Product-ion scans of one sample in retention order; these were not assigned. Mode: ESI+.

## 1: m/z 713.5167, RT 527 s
108.0855=4;175.1350=4;208.1364=4;213.1091=4;235.1809=4;257.8321=4
345.2050=4;349.8893=3;377.2259=4;482.2905=4;573.4225=4;578.5576=3
631.4615=4;647.4763=3;667.0975=4;710.1832=4;710.4546=4;710.5138=5
711.4813=6;711.5051=8;711.8637=4;713.5156=100

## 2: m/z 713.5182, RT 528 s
117.0902=3;160.9605=2;175.1371=2;188.1439=2;195.0926=2;254.1374=2
269.7040=2;281.2906=2;331.1737=2;351.1591=2;421.3471=2;439.1888=2
458.3790=2;470.9610=2;485.2530=2;513.3351=2;705.9551=2;710.4770=2
711.5009=6;711.5551=7;711.7386=2;713.5165=100

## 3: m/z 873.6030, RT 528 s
99.0794=3;134.0930=3;157.1184=4;175.1304=7;203.1711=4;215.1397=4
307.1839=4;338.1768=3;401.3294=4;433.1336=4;447.3122=4;612.4128=5
637.5009=4;668.4426=4;798.5491=5;869.5718=6;870.6145=4;870.6736=5
871.0893=6;871.6107=15;872.0760=4;873.6030=100

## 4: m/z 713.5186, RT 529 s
175.1310=2;204.1740=1;247.1858=1;252.1881=1;255.1902=1;257.8345=1
412.3672=1;415.2069=1;417.2455=1;505.3395=1;513.3492=1;516.2527=1
541.3516=1;574.4278=1;696.1218=1;709.5124=2;710.5000=2;710.5607=2
711.4384=2;711.4839=2;711.5186=2;713.5177=100

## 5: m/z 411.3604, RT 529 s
95.0798=7;112.0518=11;116.9856=6;123.0853=8;123.1187=7;129.0725=8
131.0847=8;133.1011=8;147.1208=7;173.0892=7;187.0376=8;197.1263=6
216.1854=6;229.1585=8;255.2069=11;257.0404=16;282.1109=6;283.2529=8
304.1281=8;367.2553=7;397.2175=10;411.3646=100

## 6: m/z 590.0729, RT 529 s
131.0695=7;139.0761=9;157.1154=9;281.2949=11;282.2791=12;302.2074=9
307.1879=10;310.3090=9;339.3023=8;411.3634=10;412.3708=12;413.3705=8
487.3153=10;534.4673=8;572.5410=8;587.4125=12;587.4437=17;587.5439=78
588.4054=26;588.4730=14;588.5482=26;590.0656=100

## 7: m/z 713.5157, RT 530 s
108.0890=2;117.0934=3;135.1133=2;171.1147=2;175.1344=3;189.1283=2
207.1684=2;253.2092=2;309.1960=2;429.2631=2;461.2858=2;461.3688=2
585.8687=2;709.5738=3;709.9721=2;710.2732=2;710.4752=2;710.5048=2
710.5724=2;711.4937=5;711.5663=4;713.5165=100

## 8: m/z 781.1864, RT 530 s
115.0783=9;149.1303=12;167.0569=10;209.0428=10;213.1118=10;225.0538=9
245.1898=9;246.1832=10;348.9932=10;367.2153=15;371.1009=38;373.0951=11
389.2257=9;628.4330=10;635.4520=10;771.5265=9;777.5784=50;778.5422=23
778.5849=24;778.9150=9;779.5549=22;781.1913=100

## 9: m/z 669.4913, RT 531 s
95.0666=4;108.0835=4;130.0995=4;175.0720=4;212.1691=3;227.1677=3
291.8559=3;310.3091=3;327.1519=3;344.2602=3;361.2036=4;393.3417=4
420.2216=3;437.2245=4;441.2831=4;455.3452=3;589.3866=5;666.4770=4
667.4194=6;667.4899=9;667.8397=5;669.4905=100

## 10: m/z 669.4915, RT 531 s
99.0795=3;115.0771=4;117.0906=2;143.1103=3;215.1436=2;271.0109=2
483.3872=2;537.3124=2;553.2811=2;579.3980=2;598.9093=2;603.4671=2
612.4093=2;650.5764=2;666.4283=3;666.7327=2;667.4167=3;667.4556=4
667.4944=6;667.5504=3;667.7683=3;669.4913=100

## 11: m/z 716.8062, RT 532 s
80.0546=4;113.0609=5;232.9530=5;244.1631=4;291.0856=4;305.1068=4
317.2404=4;349.3256=4;373.2095=4;405.2563=5;407.3743=6;411.3387=5
411.3650=4;438.2690=7;467.3209=4;468.6517=5;489.4159=5;515.3619=4
533.3295=4;713.3392=6;713.5189=100;714.5220=50

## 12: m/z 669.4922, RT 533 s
96.0959=3;133.1043=3;164.0256=3;175.1327=5;209.1173=3;229.8276=3
233.1766=6;295.1650=3;302.8242=3;333.2915=3;387.2286=3;390.3136=3
412.3772=3;469.3093=4;499.3631=3;631.4258=3;666.4565=5;666.5366=4
667.4368=5;667.5033=6;667.8724=3;669.4911=100

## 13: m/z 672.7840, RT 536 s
129.0684=8;173.1220=7;208.9285=7;223.1783=8;233.1980=12;236.1449=8
237.1678=13;273.1855=9;327.3387=9;333.1973=8;336.3235=11;344.7585=8
415.2205=9;438.2885=7;518.3857=8;521.2788=9;652.6157=8;668.9739=9
669.4918=100;670.4880=45;670.5740=11;672.7906=16

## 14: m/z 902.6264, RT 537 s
137.1134=7;177.1666=6;181.0762=8;214.1356=7;233.0746=6;233.1832=8
259.1087=6;267.1740=6;320.7338=6;381.3401=6;398.9984=6;500.4834=7
623.4608=7;630.9437=8;737.5257=10;760.6782=6;844.2197=8;882.9997=6
899.5950=16;899.6857=11;900.6334=18;902.6238=100

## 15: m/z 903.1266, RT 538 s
175.1340=30;190.9033=16;197.1476=9;231.1316=10;246.1401=10;309.1423=9
378.2746=10;389.2607=11;493.3195=15;508.4168=10;643.4793=13;795.5347=10
799.9422=11;805.9954=13;824.5382=12;898.8842=20;899.3705=9;899.5724=10
899.6502=19;900.5765=10;901.6116=51;903.1231=100

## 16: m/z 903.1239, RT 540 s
115.0774=6;117.0879=6;168.1050=8;394.9309=6;404.2271=6;433.2998=6
447.2653=7;499.2314=6;505.3419=7;561.3520=7;680.4917=7;704.5297=6
824.0375=6;899.5585=7;899.6035=15;899.6777=7;900.1385=12;900.6346=9
901.1238=7;901.4263=7;901.6192=16;903.1268=100

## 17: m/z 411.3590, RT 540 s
81.0686=41;109.0649=51;143.0084=51;153.0863=57;169.1981=51;184.1156=63
193.1862=43;195.0729=71;202.1317=57;235.1822=47;257.0420=100;265.0997=55
339.1406=45;352.2402=53;368.3183=49;373.2518=76;379.3822=43;396.4094=67
409.1260=61;409.2244=78;409.3644=76;409.3900=100

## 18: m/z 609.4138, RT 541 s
195.1660=6;233.1783=10;259.2422=5;277.0636=7;279.2360=6;283.2458=6
310.3112=6;358.2766=6;425.3712=8;462.0290=7;506.3645=6;588.5335=9
605.8936=15;606.2345=8;606.3972=6;606.5962=17;607.3118=8;607.3853=9
607.4235=9;607.5367=7;607.5858=17;609.4136=100

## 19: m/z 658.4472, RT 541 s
99.0804=22;117.0892=19;166.1332=16;195.1503=24;209.1277=13;216.1497=14
218.9610=13;231.1580=13;257.8290=26;389.2500=15;391.2590=14;396.2297=17
401.2379=22;403.2536=38;404.2469=16;480.2914=15;522.5242=19;654.5073=27
654.9718=15;655.4941=15;656.4297=13;658.4499=100

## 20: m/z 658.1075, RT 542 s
87.0490=13;177.1112=8;191.1091=10;214.1240=11;215.1479=15;255.1908=12
279.1631=8;337.7404=8;389.2464=14;401.2231=11;407.3698=10;491.2576=11
505.3440=12;577.9258=8;629.3858=8;643.4459=9;654.5955=10;655.5116=14
656.0012=15;656.5156=15;656.5555=12;658.1095=100

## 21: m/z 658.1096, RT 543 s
97.0651=20;108.0896=20;121.0110=16;131.0760=29;157.0946=20;233.1782=25
264.1960=17;316.2086=18;349.2568=17;390.8115=17;401.2751=22;402.2357=28
411.3573=24;412.3597=20;439.2314=20;625.4112=25;636.4728=19;650.9244=18
655.4659=26;655.5142=41;656.5057=24;658.1124=100

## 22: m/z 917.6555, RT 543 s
99.0810=5;117.0912=6;199.1255=5;215.1262=7;243.1769=5;273.1838=5
275.2734=6;332.9923=5;389.2522=6;420.3153=7;457.3288=8;621.9943=6
645.4686=5;829.5493=7;832.0606=5;839.5247=5;839.5614=6;913.6216=7
914.6813=11;914.8217=6;915.4464=5;917.6491=100

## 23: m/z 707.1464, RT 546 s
87.0545=11;117.0930=12;175.1372=8;205.0102=10;215.1536=10;217.1499=11
243.8295=9;257.0320=8;291.7261=9;339.2516=13;340.3048=8;523.3912=9
653.2015=12;653.4399=11;664.9437=10;703.5048=35;703.9794=8;704.4940=17
705.1770=9;705.4943=21;705.5455=17;707.1428=100

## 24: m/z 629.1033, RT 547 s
79.0661=12;108.0851=28;117.0928=34;156.0970=13;157.1062=24;175.1297=15
188.1048=12;190.8981=18;216.1414=14;239.2344=11;283.2762=14;331.2109=20
369.2641=12;377.2556=15;389.2425=14;409.2906=14;447.2965=12;625.9562=21
626.3401=23;626.4953=20;627.4612=18;629.0991=100

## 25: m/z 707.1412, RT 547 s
87.0602=12;115.1129=11;117.0940=19;135.0130=14;175.1359=17;180.1034=10
195.8049=11;197.1252=11;258.1627=11;339.2504=16;434.3836=13;448.7134=10
449.2986=10;475.2575=10;505.3423=17;582.3924=10;605.5537=10;704.4852=15
704.7264=10;705.4864=14;705.5203=15;707.1439=100

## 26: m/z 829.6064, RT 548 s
101.0664=9;185.0977=7;233.1757=7;239.1809=6;255.2386=5;308.2707=5
310.3058=6;341.2159=6;356.2938=5;528.3397=6;615.3495=6;651.5939=6
705.3076=7;751.2715=5;771.5835=6;826.5404=6;826.6514=9;827.2154=9
827.4497=5;827.5769=9;827.6311=12;829.6005=100

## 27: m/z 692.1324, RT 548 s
89.0593=32;99.0830=16;115.0782=16;117.0901=35;137.1078=18;166.0950=16
168.0864=16;175.1305=30;190.9052=30;229.1394=21;236.1783=22;279.1939=23
295.3089=19;387.7794=18;391.2606=21;412.3617=17;537.3804=24;689.5078=29
690.3951=18;690.4882=30;690.5471=18;692.1288=100

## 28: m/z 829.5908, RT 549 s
133.0864=4;166.0885=3;175.1340=8;203.1348=3;204.1515=5;256.2380=6
283.2664=10;317.8846=4;376.1530=4;569.3478=3;586.9842=4;668.4940=5
722.1440=4;758.5261=3;762.5027=4;825.6616=6;826.5509=5;826.6064=5
827.5733=8;827.6524=4;827.9097=4;829.6017=100

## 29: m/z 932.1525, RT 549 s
115.0817=44;151.1162=33;158.1270=34;161.1159=33;214.1440=40;233.1808=47
266.1813=38;273.0878=36;622.0391=33;737.5051=30;749.7768=35;763.5791=30
812.0641=30;822.5531=36;849.9835=33;888.9481=47;928.1604=47;928.6730=59
929.6589=69;929.7039=62;930.1918=47;930.6395=100

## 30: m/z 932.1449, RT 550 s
101.0580=8;137.1044=9;176.1148=8;191.1042=12;233.1740=12;262.1951=9
333.2471=8;487.3463=10;575.4163=8;772.9741=8;822.0497=8;852.0737=9
873.6437=8;876.9778=8;916.2139=10;927.6423=8;928.6418=11;929.1761=17
929.6536=16;930.3714=11;930.6363=23;932.1434=100

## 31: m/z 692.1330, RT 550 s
113.0729=15;173.1269=17;177.1619=16;190.9020=35;191.9026=22;208.9019=16
233.1761=15;253.8465=17;299.9354=16;525.2399=15;608.9608=16;627.5630=15
662.4771=14;688.3457=18;689.1376=23;689.4211=24;689.4702=31;689.5287=18
690.4850=16;690.5228=19;690.6130=18;692.1295=100

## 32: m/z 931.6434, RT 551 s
87.0439=13;184.0834=8;236.1457=12;264.2691=9;305.8631=9;323.1373=9
333.2339=13;373.1804=8;453.2483=9;459.9839=8;505.3298=18;521.1085=9
527.2520=10;539.3677=8;563.3682=12;698.9946=11;702.5376=8;890.6551=9
929.3444=12;929.6195=16;929.6751=23;931.6393=100

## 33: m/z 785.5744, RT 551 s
99.0805=8;117.0929=17;172.1111=8;175.1558=8;254.1733=11;267.1799=8
321.2440=8;455.3676=10;489.3300=8;501.2796=10;501.3905=8;506.3454=10
544.8562=8;619.4111=11;678.4820=8;711.4604=9;718.6619=8;782.3195=9
782.5748=10;783.0900=15;783.6082=9;785.5745=100

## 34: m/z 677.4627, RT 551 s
99.0848=11;144.0901=12;176.7946=12;191.1299=14;192.1349=13;204.1538=12
210.1263=12;213.1809=11;265.1119=12;284.9303=11;310.2627=12;375.2895=13
449.3318=11;563.3726=12;563.4041=12;589.8693=14;661.4768=18;674.6565=12
674.8118=21;674.9669=25;675.5103=24;677.4581=100

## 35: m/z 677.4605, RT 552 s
108.0929=23;109.0897=17;157.1233=22;175.1132=17;175.1328=20;180.1143=16
186.1210=19;195.1469=17;349.2361=16;390.2583=19;391.2507=36;402.2659=19
507.2163=22;517.4303=17;674.4463=19;674.5035=24;674.9935=26;675.4506=39
675.4844=58;675.5925=24;675.8041=27;677.4644=100

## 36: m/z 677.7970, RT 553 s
166.1468=15;172.1299=12;175.1255=12;215.8203=11;231.1198=11;282.2810=10
283.2665=10;325.2043=10;371.2362=12;372.2135=10;375.2322=14;390.2340=11
391.2559=20;490.9467=10;529.3649=11;637.1926=10;674.0881=10;674.4907=15
675.4114=14;675.5079=26;675.6246=15;677.7933=100

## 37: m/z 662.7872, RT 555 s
108.0826=19;159.1138=29;166.1237=18;173.1249=19;175.1326=19;177.1030=21
195.8058=25;231.1727=22;338.7366=19;352.2338=23;379.0888=24;403.2448=19
433.2939=21;460.3027=20;572.4402=21;588.4114=21;657.8741=22;659.4531=21
659.4850=19;660.4661=30;660.5375=24;662.7831=100

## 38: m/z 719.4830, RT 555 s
81.0679=9;93.0750=12;101.0960=9;133.0882=10;166.1302=19;195.1506=12
282.2912=8;283.2630=14;295.2242=9;328.8979=9;353.2194=10;468.3216=10
497.8235=13;661.1415=10;662.7714=17;663.1147=15;663.4379=15;675.7856=12
681.4631=12;717.5441=17;717.5946=15;719.4907=100

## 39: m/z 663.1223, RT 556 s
101.0977=12;115.0750=19;117.0885=16;130.0579=12;130.1298=15;235.1471=14
249.0885=11;253.8436=12;282.2736=15;304.2022=12;335.1977=13;360.0558=12
380.2433=13;551.3311=17;632.9577=12;659.4500=21;660.4573=18;660.9481=12
661.1306=24;661.4594=68;661.5500=17;663.1160=100

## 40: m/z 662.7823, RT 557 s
99.0816=10;101.0919=12;115.0727=13;195.8049=9;237.1553=9;244.1766=13
274.8606=10;283.2549=10;303.0338=9;361.2310=11;384.3482=9;437.1754=9
560.3633=9;563.3787=9;587.2632=10;598.1614=11;625.7339=10;633.4521=11
659.3846=9;659.4693=27;660.4361=14;662.7834=100

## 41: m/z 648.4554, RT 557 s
108.0859=37;117.0942=100;137.1064=34;159.1423=33;166.1290=49;175.1332=37
186.1232=38;216.1640=42;224.1688=60;244.1594=36;257.8341=59;286.8580=37
302.2081=33;309.3009=36;322.2718=31;505.3420=80;545.3430=38;615.4982=32
645.4623=63;645.5771=33;646.4762=41;646.6109=60

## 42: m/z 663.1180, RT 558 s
75.0478=9;157.1275=7;166.1284=8;177.0514=7;190.9010=7;227.1270=8
262.8391=7;283.2610=11;283.2835=14;284.2647=9;312.2354=16;348.1512=7
381.3152=9;403.2713=9;498.2729=8;605.0710=8;659.4605=20;659.7104=8
660.4727=13;660.9690=7;661.4979=13;663.1169=100

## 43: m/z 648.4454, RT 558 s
99.0796=10;117.0927=19;131.1629=11;166.1255=18;175.1344=10;233.1751=9
244.1676=15;265.1058=10;331.2193=9;409.3544=38;447.2734=9;504.3691=9
505.3435=11;591.1607=9;595.3089=11;617.3725=11;627.5135=10;645.0247=10
645.4013=10;645.4734=19;646.4822=11;648.4408=100

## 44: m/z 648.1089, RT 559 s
79.0629=11;99.0826=13;101.0975=16;108.0860=14;137.1054=20;154.0969=9
175.1330=19;188.1416=10;195.1470=14;215.1590=13;219.1343=8;332.9038=9
349.1407=8;349.2126=11;361.2477=10;409.3528=26;474.8128=10;644.4301=12
645.4958=11;645.9493=11;646.4833=12;648.1060=100

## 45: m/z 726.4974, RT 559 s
137.1073=15;283.2676=11;287.1943=12;291.2109=13;323.2234=13;337.2289=17
380.2527=11;385.1469=12;393.2096=11;428.9147=11;438.3133=13;464.1898=11
472.3352=13;520.3486=12;679.2167=14;681.0475=11;691.5935=11;723.1783=11
723.2885=11;723.4807=11;724.5051=16;726.4883=100

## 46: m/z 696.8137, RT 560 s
87.0551=49;126.0624=42;137.1125=37;154.1181=27;190.9013=100;208.9160=26
215.1557=35;231.0572=25;265.1815=27;283.2615=86;294.2747=38;306.3175=27
308.8818=32;364.3665=31;529.7067=35;538.4991=26;555.3641=34;661.4548=42
662.1011=26;693.4705=37;693.5214=49;693.5645=44

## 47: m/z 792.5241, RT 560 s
108.0864=17;117.0907=19;167.0804=16;206.1402=16;283.2649=33;302.2046=17
313.1614=17;313.2012=22;313.7021=16;349.2604=18;360.2495=20;383.9344=16
493.3227=22;547.3757=20;551.4243=18;612.9186=23;624.5181=20;741.4968=29
789.5166=100;789.8578=33;790.0954=18;792.5329=98

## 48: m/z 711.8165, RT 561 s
87.0489=13;117.0910=10;228.8123=16;266.8480=17;287.2414=12;334.2170=14
335.2229=14;346.7359=11;401.2265=14;459.2708=16;490.3251=14;496.3528=12
539.3546=12;563.3677=12;621.4925=11;650.4618=13;656.1224=12;696.6092=10
709.4503=12;709.5278=32;709.8013=10;711.8124=100

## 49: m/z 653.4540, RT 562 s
117.0867=16;186.1192=19;226.1543=9;239.1991=10;250.2543=9;283.2628=20
301.1953=10;306.9860=9;361.2693=10;386.1900=12;395.3656=9;431.7994=11
433.2729=14;447.3048=12;467.8017=9;490.3174=11;635.5728=9;651.3709=9
651.4057=19;651.4645=11;651.5250=20;653.4522=100

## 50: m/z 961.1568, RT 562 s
108.0921=15;115.0749=16;124.0823=10;248.2538=11;257.1400=14;283.2722=10
291.2201=9;358.8322=12;405.1871=11;521.3790=14;541.8721=10;563.3919=12
616.3547=10;619.4222=10;678.6515=12;685.4530=10;749.0278=12;796.1521=10
881.5978=14;957.7056=10;959.6559=15;961.1688=100

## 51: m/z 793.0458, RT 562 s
117.0917=30;175.1252=16;254.1755=17;283.2549=24;284.2610=22;301.2180=18
331.2308=16;386.6754=16;389.2469=18;512.0053=16;621.4688=16;641.9488=28
690.6807=19;713.4816=21;755.9936=17;784.5412=23;789.5319=48;789.6248=22
789.8566=25;790.1901=37;790.5609=33;793.0445=100

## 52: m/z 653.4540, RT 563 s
150.1829=7;157.1196=8;247.8325=7;248.1641=9;267.8534=9;283.2662=11
313.2164=7;351.3099=8;374.7509=6;396.3832=9;397.2967=7;399.2462=6
496.8283=12;518.3615=7;635.5314=6;648.4444=7;650.4603=14;651.4174=11
651.4544=9;651.4902=7;651.5265=11;653.4540=100

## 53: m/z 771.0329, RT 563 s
253.1897=18;254.1738=19;262.2568=87;270.1933=20;283.2599=49;349.2039=18
485.2869=19;572.5444=26;590.5499=43;711.8104=22;712.1321=18;712.4883=21
752.5933=21;767.5421=33;767.6002=24;767.7687=28;767.7960=28;768.0441=32
768.5681=51;768.8226=23;769.5157=28;771.0242=100

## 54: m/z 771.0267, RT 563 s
99.0805=20;133.0851=28;173.0760=18;175.1330=15;212.1272=15;233.1767=15
262.2560=39;283.2676=17;516.3167=16;561.5467=16;590.5467=46;591.5642=19
700.6814=16;711.4773=22;712.1351=29;712.4770=21;752.6066=47;753.6025=41
768.5472=48;768.6061=19;769.0415=18;771.0267=100

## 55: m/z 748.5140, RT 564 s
108.0823=13;137.0973=12;175.1332=11;283.2667=19;302.2132=11;336.8307=9
353.2196=8;385.7584=8;390.3253=8;477.8197=8;494.0081=10;496.2933=9
619.3858=8;697.4755=11;745.5007=19;745.8366=17;746.1720=23;746.4489=9
746.5015=11;746.5837=9;746.8439=14;748.5101=100

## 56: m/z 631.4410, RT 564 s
99.0840=12;108.0872=14;166.1323=10;176.7935=13;186.1230=16;196.1339=14
215.1517=13;223.0933=13;241.1540=9;244.1657=11;253.1948=11;283.2589=13
284.2702=12;317.1544=16;428.3082=10;628.4485=10;629.1086=13;629.3694=15
629.4049=10;629.4549=17;629.9312=15;631.4364=100

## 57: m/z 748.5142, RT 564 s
101.0957=17;175.1301=7;227.8126=8;253.0879=9;283.2718=13;351.2462=8
362.9249=7;371.9114=7;409.2557=9;503.3270=7;661.5004=7;697.1437=10
735.4091=7;745.4918=27;745.5358=18;745.8420=30;746.0309=15;746.1793=10
746.5196=19;746.5751=15;746.7386=9;748.5161=100

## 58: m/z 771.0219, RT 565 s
171.0974=12;175.1321=15;262.2503=42;263.1539=11;283.2620=35;308.2144=12
334.7538=11;387.2343=16;411.3594=12;425.2888=15;561.5425=11;591.5547=20
629.4158=11;711.8155=11;749.0062=12;767.5427=17;767.6178=11;768.2731=14
768.4514=16;768.5049=11;768.5599=19;771.0327=100

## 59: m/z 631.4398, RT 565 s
108.0851=19;122.0284=8;166.1319=10;186.1367=8;190.0449=11;190.8929=10
224.1690=10;235.1314=9;273.1839=9;277.1724=9;292.1632=8;294.1476=10
355.1711=8;410.7580=8;447.2867=13;470.7439=8;628.5345=10;629.0948=14
629.3823=17;629.4391=23;629.4709=17;631.4393=100

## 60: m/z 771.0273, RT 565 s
82.0639=22;87.0400=24;133.0832=22;176.1368=25;233.1742=20;250.2530=21
262.2542=27;263.1732=20;283.2664=38;311.8906=22;344.7567=22;395.3697=27
409.3345=20;583.8935=24;590.5884=22;711.8010=30;712.1560=24;752.5916=32
767.5849=23;767.8127=31;768.0295=28;771.0258=100

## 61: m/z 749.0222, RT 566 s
85.0998=6;99.0790=6;125.0844=6;175.1319=6;227.8261=7;248.8261=7
253.1818=8;283.2591=9;284.2757=7;293.1939=6;307.7006=6;336.9688=7
360.2521=7;467.8441=7;669.4707=8;687.4111=6;745.5490=11;745.8362=43
746.0322=10;746.1877=18;746.5034=25;749.0118=100

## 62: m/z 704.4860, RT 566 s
115.0683=12;131.0397=10;142.0901=10;215.1584=15;261.1427=11;283.2592=12
313.2108=11;331.2144=9;438.2985=11;535.2387=10;633.8058=12;648.1178=9
648.7751=11;688.6036=10;688.6982=10;701.4642=10;701.5296=13;701.8051=16
702.1166=21;702.5131=9;702.5613=11;704.4807=100

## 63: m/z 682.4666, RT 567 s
133.0889=5;177.1136=5;186.1351=9;247.8255=5;283.2525=7;305.1708=6
323.7189=5;335.2628=5;399.2668=5;401.2206=6;415.2508=7;514.9700=5
563.3783=7;590.4143=5;645.4179=5;645.4739=4;679.4833=9;680.0083=5
680.4572=10;680.4954=12;680.5521=6;682.4695=100
